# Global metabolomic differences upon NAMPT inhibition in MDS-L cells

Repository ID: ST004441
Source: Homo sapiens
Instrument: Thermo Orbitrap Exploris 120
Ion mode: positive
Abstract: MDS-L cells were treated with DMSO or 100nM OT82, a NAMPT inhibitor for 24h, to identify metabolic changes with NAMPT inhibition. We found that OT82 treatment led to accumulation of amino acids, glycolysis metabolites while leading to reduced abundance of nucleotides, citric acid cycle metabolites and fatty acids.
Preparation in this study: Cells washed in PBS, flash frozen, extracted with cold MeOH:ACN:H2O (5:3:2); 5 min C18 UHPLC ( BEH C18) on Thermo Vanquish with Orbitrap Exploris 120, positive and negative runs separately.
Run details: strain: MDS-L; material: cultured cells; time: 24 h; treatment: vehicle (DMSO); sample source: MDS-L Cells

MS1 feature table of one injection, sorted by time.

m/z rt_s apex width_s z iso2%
254.949 85 1.4e5 14 - -
126.055 85 1.4e5 66 - -
184.961 85 1.3e5 4 - -
238.928 85 1.3e5 46 - -
210.933 85 1.1e5 9 - -
154.967 85 9.7e4 41 - -
167.999 85 9.3e4 36 - -
111.969 85 8.4e4 51 - -
304.892 85 7.9e4 6 - -
139.963 85 7.8e4 48 - -
169.998 85 7.3e4 6 - -
508.828 85 6.6e4 5 - -
292.877 85 5.9e4 6 - -
128.971 85 5.7e4 4 - -
200.991 85 4.6e4 4 - -
465.806 85 4.4e4 4 - -
201.008 85 4.3e4 14 - -
189.959 85 4.2e4 6 - -
112.518 85 4.2e4 12 - -
189.008 85 4.1e4 5 - -
290.379 85 3.8e4 3 - -
181.951 85 3.5e4 5 - -
142.967 85 3.4e4 9 - -
250.397 85 3.3e4 3 - -
484.828 85 3.3e4 8 - -
294.884 85 3.3e4 2 - -
483.797 85 3.2e4 3 - -
155.993 85 3.1e4 5 - -
327.860 85 3.0e4 5 - -
133.050 85 3.0e4 52 - -
157.964 85 2.9e4 5 - -
256.938 85 2.8e4 4 - -
276.897 85 8.8e4 8 - -
101.012 85 6.9e4 3 - -
135.945 85 6.1e4 2 - -
170.469 85 5.2e4 4 - -
483.817 85 4.1e4 3 - -
155.975 85 4.0e4 29 - -
154.475 85 3.8e4 3 - -
150.458 85 3.7e4 4 - -
457.817 85 3.3e4 4 - -
112.976 85 3.2e4 8 - -
203.972 85 3.0e4 20 - -
150.014 85 7.2e4 52 - -
208.944 85 6.9e4 10 - -
83.086 85 6.0e4 4 - -
355.855 85 5.9e4 7 - -
207.985 85 4.6e4 31 - -
466.817 85 4.4e4 9 - -
490.818 85 3.7e4 4 - -
257.408 85 2.9e4 2 - -
87.004 86 4.7e5 50 - -
120.081 86 1.5e5 9 - -
99.044 86 8.5e4 54 - -
146.982 86 4.0e4 3 - -
145.954 86 3.8e4 35 - -
186.076 86 3.6e4 45 - -
274.393 86 3.2e4 3 - -
331.916 86 3.2e4 35 - -
125.986 86 2.3e5 56 - -
195.993 86 1.4e5 51 - -
88.023 86 1.2e5 25 - -
143.997 86 9.6e4 55 - -
362.226 86 4.0e4 41 - -
302.886 86 3.5e4 4 - -
501.807 86 3.4e4 4 - -
180.990 86 7.6e4 51 - -
170.488 86 3.6e4 19 - -
179.493 86 3.1e4 8 - -
201.927 86 3.0e4 5 - -
162.998 87 7.2e4 36 - -
128.904 87 1.2e5 55 - -
144.938 87 2.9e4 14 - -
229.907 87 2.8e4 7 - -
139.982 87 5.3e4 32 - -
99.034 87 3.9e4 41 - -
120.027 87 3.3e4 14 - -
146.982 87 3.0e4 4 - -
167.013 87 1.1e5 58 - -
99.011 87 8.1e4 47 - -
148.019 87 5.4e4 44 - -
98.016 87 4.2e4 4 - -
185.965 87 3.7e4 24 - -
253.216 88 3.0e4 41 - -
133.905 88 4.6e4 55 - -
128.019 88 3.8e4 50 - -
213.960 88 3.1e4 13 - -
231.970 88 2.8e4 6 - -
129.066 89 3.0e4 53 - -
101.012 89 7.9e4 4 - -
121.065 89 3.9e5 60 - -
299.062 89 5.0e4 42 - -
156.066 89 3.2e4 59 - -
77.999 90 3.3e5 49 - -
110.522 90 1.8e5 41 - -
107.020 90 6.5e4 16 - -
163.060 90 3.9e4 52 - -
120.526 91 4.9e4 34 - -
98.060 91 3.4e4 17 - -
143.070 91 3.1e4 54 - -
